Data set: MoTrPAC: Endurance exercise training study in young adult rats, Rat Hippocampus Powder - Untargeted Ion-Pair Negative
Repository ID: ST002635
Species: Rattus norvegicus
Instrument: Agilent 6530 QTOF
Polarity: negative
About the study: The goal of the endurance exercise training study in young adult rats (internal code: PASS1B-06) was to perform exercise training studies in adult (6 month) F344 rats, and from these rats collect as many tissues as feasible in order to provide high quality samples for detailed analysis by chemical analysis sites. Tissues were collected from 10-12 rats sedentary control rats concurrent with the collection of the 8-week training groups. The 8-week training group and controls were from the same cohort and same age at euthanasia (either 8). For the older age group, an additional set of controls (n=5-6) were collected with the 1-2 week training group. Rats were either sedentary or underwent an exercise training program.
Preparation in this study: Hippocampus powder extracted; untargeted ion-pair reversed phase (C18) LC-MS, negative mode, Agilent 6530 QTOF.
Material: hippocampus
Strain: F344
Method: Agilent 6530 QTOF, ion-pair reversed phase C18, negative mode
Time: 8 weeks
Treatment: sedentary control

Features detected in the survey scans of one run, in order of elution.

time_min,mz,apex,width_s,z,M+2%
13.79,599.012,1.3e3,11,-,-
13.79,879.053,1.3e3,21,-,-
13.79,921.061,1.3e3,15,-,-
13.79,866.061,1.2e3,24,-,-
13.81,777.037,2.3e3,18,-,-
13.81,835.061,1.7e3,11,2,-
13.81,820.060,1.7e3,16,-,-
13.81,707.030,1.6e3,8,-,-
13.81,768.057,1.6e3,5,-,-
13.81,782.054,1.6e3,18,-,-
13.81,788.059,1.5e3,21,-,-
13.81,832.063,1.5e3,12,-,-
13.81,748.049,1.5e3,26,-,-
13.81,782.482,1.5e3,7,-,-
13.81,802.050,1.4e3,34,-,-
13.81,752.053,1.4e3,15,-,-
13.81,678.033,1.2e3,7,-,-
13.81,694.045,1.2e3,6,-,-
13.81,591.021,1.1e3,11,-,-
13.81,896.077,1.1e3,22,-,-
13.81,832.591,1.0e3,6,-,-
13.81,545.014,9.7e2,14,-,-
13.81,940.079,9.6e2,8,-,-
13.82,741.808,4.1e3,57,-,-
13.82,816.054,2.1e3,27,-,-
13.82,861.061,1.9e3,8,-,-
13.82,812.051,1.7e3,18,-,-
13.82,822.059,1.6e3,16,-,-
13.82,826.053,1.5e3,13,-,-
13.82,850.066,1.5e3,27,-,-
13.82,848.057,1.4e3,15,-,-
13.82,726.045,1.4e3,4,-,-
13.82,647.018,1.2e3,8,-,-
13.82,905.056,1.1e3,8,-,-
13.82,593.026,1.1e3,10,-,-
13.84,722.046,1.4e3,11,-,-
13.84,709.021,1.4e3,17,-,-
13.84,734.055,1.4e3,9,-,-
13.84,845.060,1.3e3,10,-,-
13.84,900.069,1.3e3,18,-,-
13.84,892.063,1.2e3,17,-,-
13.84,619.015,1.1e3,7,-,-
13.84,916.075,9.7e2,9,-,-
13.86,780.055,1.7e3,10,-,-
13.86,785.056,1.6e3,10,-,-
13.86,814.064,1.4e3,9,-,-
13.86,888.071,1.2e3,6,-,-
13.86,554.006,1.2e3,34,-,-
13.86,708.035,1.1e3,11,-,-
13.86,832.069,1.1e3,11,-,-
13.86,595.998,1.1e3,9,-,-
13.86,634.035,1.0e3,9,-,-
13.86,932.061,9.8e2,19,-,-
13.87,740.042,1.8e3,9,-,-
13.87,738.042,1.8e3,14,-,-
13.87,685.025,1.6e3,7,-,-
13.87,781.041,1.5e3,12,-,-
13.87,639.009,1.3e3,13,-,-
13.87,687.018,1.3e3,12,-,-
13.87,842.049,1.3e3,13,-,-
13.87,742.054,1.2e3,5,-,-
13.87,912.065,1.2e3,11,-,-
13.87,387.026,1.1e3,35,-,-
13.89,675.020,1.6e3,13,-,-
13.89,705.022,1.6e3,11,-,-
13.89,514.360,1.5e3,5,-,-
13.89,846.057,1.4e3,14,-,-
13.89,919.035,1.4e3,25,-,-
13.89,852.060,1.3e3,10,-,-
13.89,840.056,1.2e3,12,-,-
13.89,287.122,1.2e3,4,-,-
13.89,894.055,1.2e3,20,-,-
13.89,880.067,1.2e3,28,-,-
13.89,551.327,1.1e3,4,-,-
13.89,115.921,1.0e3,16,-,-
13.89,895.046,9.8e2,16,-,-
13.91,367.213,3.8e3,6,-,-
13.91,868.065,2.5e3,44,-,-
13.91,834.057,1.8e3,25,-,-
13.91,851.049,1.3e3,8,-,-
13.91,426.261,1.3e3,6,-,-
13.91,884.072,1.1e3,11,-,-
13.91,693.014,1.1e3,7,-,-
13.91,923.044,1.0e3,7,-,-
13.91,920.076,1.0e3,11,-,-
13.91,863.060,1.0e3,5,-,-
13.91,1177.041,9.8e2,5,-,-
13.91,933.058,9.8e2,17,-,-
13.92,844.055,1.6e3,15,-,-
13.92,719.024,1.6e3,10,-,-
13.92,717.015,1.6e3,8,-,-
13.92,729.030,1.6e3,11,-,-
13.92,864.049,1.4e3,7,-,-
13.92,728.054,1.4e3,8,-,-
13.92,665.019,1.3e3,8,-,-
13.92,876.060,1.2e3,8,-,-
13.92,1179.063,1.2e3,14,-,-
13.92,915.049,1.1e3,8,-,-
13.92,1147.070,1.0e3,7,-,-
13.92,892.078,9.6e2,8,-,-
13.94,327.196,2.4e3,14,-,-
13.94,723.031,1.6e3,5,-,-
13.94,883.052,1.1e3,6,-,-
13.94,726.035,1.1e3,9,-,-
13.94,952.064,1.1e3,18,-,-
13.94,1103.062,1.1e3,8,-,-
13.94,1007.045,1.0e3,5,-,-
13.96,468.253,1.7e3,7,-,-
13.96,1127.063,1.2e3,5,-,-
13.96,833.037,1.2e3,11,-,-
13.96,490.238,1.1e3,6,-,-
13.96,1031.046,9.7e2,4,-,-
13.96,1033.042,9.6e2,6,-,-
13.97,411.250,3.2e3,6,-,-
13.97,486.876,2.4e3,50,-,-
13.97,741.030,2.0e3,14,-,-
13.97,803.042,1.5e3,7,-,-
13.97,808.055,1.5e3,15,-,-
13.97,745.170,1.1e3,6,-,-
13.97,835.046,1.1e3,7,-,-
13.97,1093.031,1.1e3,11,-,-
13.97,811.040,1.1e3,10,-,-
13.99,231.943,1.8e3,43,-,-
13.99,474.223,1.6e3,21,-,-
13.99,804.058,1.6e3,8,-,-
13.99,781.027,1.4e3,9,-,-
13.99,1081.035,1.3e3,9,-,-
13.99,772.050,1.2e3,8,-,-
13.99,1131.050,1.2e3,11,-,-
13.99,970.053,1.2e3,8,-,-
13.99,1057.051,1.2e3,7,-,-
13.99,737.018,1.1e3,8,-,-
13.99,814.043,1.1e3,6,-,-
13.99,897.026,1.1e3,9,-,-
13.99,718.023,9.7e2,18,-,-
14.01,656.831,3.2e3,63,-,-
14.01,878.045,1.4e3,13,-,-
14.01,593.016,1.2e3,14,-,-
14.01,758.034,1.2e3,4,-,-
14.01,830.051,1.0e3,4,-,-
14.02,1073.043,1.4e3,17,-,-
14.02,768.041,1.2e3,6,-,-
14.02,853.037,1.1e3,9,-,-
14.02,1000.075,1.0e3,7,-,-
14.02,859.041,1.0e3,12,-,-
14.02,1034.063,1.0e3,10,-,-
14.02,900.055,9.5e2,12,-,-
14.02,999.039,9.5e2,5,-,-
14.02,822.051,9.4e2,8,-,-
14.04,1123.028,2.0e3,13,-,-
14.04,1118.066,1.7e3,12,-,-
14.04,1163.056,1.6e3,20,-,-
14.04,1019.040,1.5e3,19,-,-
14.04,1045.041,1.3e3,19,-,-
14.04,1105.043,1.3e3,15,-,-
14.04,1005.029,1.3e3,7,-,-
14.04,812.071,1.2e3,8,-,-
14.04,402.298,1.2e3,10,-,-
14.04,401.336,1.2e3,7,-,-
14.04,967.025,1.1e3,6,-,-
14.04,1023.041,1.1e3,9,-,-
14.04,843.047,1.1e3,4,-,-
14.04,827.029,1.0e3,7,-,-
14.04,829.039,1.0e3,4,-,-
14.04,745.033,9.7e2,8,-,-
14.06,1090.054,1.5e3,6,-,-
14.06,1083.040,1.2e3,17,-,-
14.06,826.012,1.0e3,11,-,-
14.07,1166.695,3.8e3,20,-,-
14.07,484.277,2.5e3,12,-,-
14.07,1081.052,2.1e3,8,-,-
14.07,1185.055,1.8e3,14,-,-
14.07,1149.059,1.7e3,8,1,-
14.07,263.132,1.4e3,5,-,-
14.07,1116.057,1.2e3,5,-,-
14.07,1107.044,1.2e3,16,1,-
14.07,1014.055,1.2e3,8,-,-
14.07,925.038,1.1e3,9,-,-
14.07,840.041,1.0e3,7,-,-
14.07,1032.063,9.8e2,10,-,-
14.09,571.854,3.5e3,41,-,-
14.09,401.898,3.0e3,40,-,-
14.09,391.288,2.6e3,15,-,-
14.09,1189.057,2.3e3,8,-,-
14.09,572.311,2.2e3,11,-,-
14.09,1139.051,1.8e3,13,1,-
14.09,1187.056,1.8e3,13,-,-
14.09,1191.058,1.6e3,16,-,-
14.09,1113.055,1.6e3,8,1,-
14.09,1029.039,1.6e3,16,-,-
14.09,1061.051,1.6e3,9,-,-
14.09,1103.048,1.5e3,8,1,-
14.09,1009.041,1.5e3,11,-,-
14.09,1136.073,1.3e3,9,-,-
14.09,1035.044,1.3e3,16,-,-
14.09,678.005,1.2e3,13,-,-
14.09,945.051,1.1e3,10,-,-
14.09,595.994,1.0e3,7,-,-
14.09,864.073,1.0e3,4,-,-
14.09,1022.048,9.9e2,8,-,-
